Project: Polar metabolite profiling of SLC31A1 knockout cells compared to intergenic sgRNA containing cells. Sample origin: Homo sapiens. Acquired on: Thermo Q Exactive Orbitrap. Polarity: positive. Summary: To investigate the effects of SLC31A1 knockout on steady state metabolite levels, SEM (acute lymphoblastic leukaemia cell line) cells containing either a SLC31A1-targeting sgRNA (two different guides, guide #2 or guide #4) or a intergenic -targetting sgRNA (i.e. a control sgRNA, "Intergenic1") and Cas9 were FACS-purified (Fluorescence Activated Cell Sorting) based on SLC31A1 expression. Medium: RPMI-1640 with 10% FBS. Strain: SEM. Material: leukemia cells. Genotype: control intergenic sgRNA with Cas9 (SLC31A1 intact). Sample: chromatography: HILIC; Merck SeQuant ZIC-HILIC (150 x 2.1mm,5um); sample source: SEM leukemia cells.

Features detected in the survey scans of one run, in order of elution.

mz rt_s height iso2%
82.052 217 4.3e5 -
109.040 217 3.6e5 -
191.048 217 2.3e5 -
190.050 217 2.3e5 -
152.071 218 1.2e6 -
910.848 218 7.3e5 -
203.081 218 5.5e5 -
136.063 218 4.1e5 -
480.949 218 4.0e5 -
169.085 218 2.8e5 -
86.060 219 9.0e5 -
196.108 219 5.9e5 -
311.033 219 5.5e5 -
260.113 219 4.3e5 -
156.077 219 4.1e5 -
157.078 219 2.6e5 -
185.027 220 8.4e5 -
346.070 220 4.2e5 -
894.849 220 4.0e5 -
152.034 220 3.1e5 -
907.890 221 4.2e5 -
301.091 221 3.4e5 -
327.136 221 3.2e5 -
145.070 221 2.6e5 -
381.020 221 2.3e5 -
157.061 222 8.0e5 -
135.055 222 7.0e5 -
599.057 222 6.9e5 -
121.040 222 2.4e5 -
248.076 224 5.5e5 -
906.894 224 3.5e5 -
385.048 224 2.7e5 -
111.055 225 1.8e6 -
150.055 225 1.4e6 -
122.071 225 1.2e6 -
446.003 225 8.4e5 -
150.112 226 1.1e6 -
523.956 226 5.2e5 -
877.915 226 3.4e5 -
100.052 226 3.1e5 -
96.068 226 2.4e5 -
905.892 227 8.9e5 -
147.055 227 7.2e5 -
114.055 227 7.0e5 -
215.055 227 3.5e5 -
442.912 227 3.4e5 -
385.168 227 3.3e5 -
283.081 227 2.3e5 -
139.039 228 5.4e5 -
124.039 228 3.4e5 -
880.873 229 1.1e6 -
172.073 229 6.2e5 -
446.019 229 5.5e5 -
382.070 229 4.8e5 -
213.059 229 4.1e5 -
144.079 229 3.0e5 -
97.102 229 2.6e5 -
140.058 229 2.5e5 -
879.878 230 1.1e6 -
237.048 230 4.9e5 -
242.113 230 4.6e5 -
293.087 230 2.8e5 -
374.108 230 2.8e5 -
85.076 232 2.2e6 -
197.056 232 2.2e6 -
98.071 232 1.0e6 -
170.092 232 8.9e5 -
354.075 232 8.2e5 -
212.103 232 4.7e5 -
357.129 232 4.6e5 -
232.118 232 4.5e5 -
331.147 232 4.1e5 -
129.066 232 3.7e5 -
298.092 232 3.5e5 -
422.977 232 3.2e5 -
450.973 232 2.2e5 -
217.082 233 2.1e6 -
215.066 233 7.3e5 -
532.014 233 7.2e5 -
171.084 233 6.4e5 -
101.071 233 6.2e5 -
187.079 233 5.9e5 -
112.087 233 5.4e5 -
122.047 233 2.4e5 -
231.097 234 1.7e6 -
189.087 234 1.3e6 -
229.118 234 8.2e5 -
428.951 234 7.5e5 -
876.919 234 6.3e5 -
200.103 234 4.7e5 -
134.081 234 4.5e5 -
116.070 234 3.4e5 -
446.947 234 2.3e5 -
285.108 235 1.6e6 -
248.113 235 1.2e6 -
449.980 235 3.9e5 -
262.072 235 2.4e5 -
104.070 236 1.9e6 -
234.133 236 8.2e5 -
412.936 236 7.8e5 -
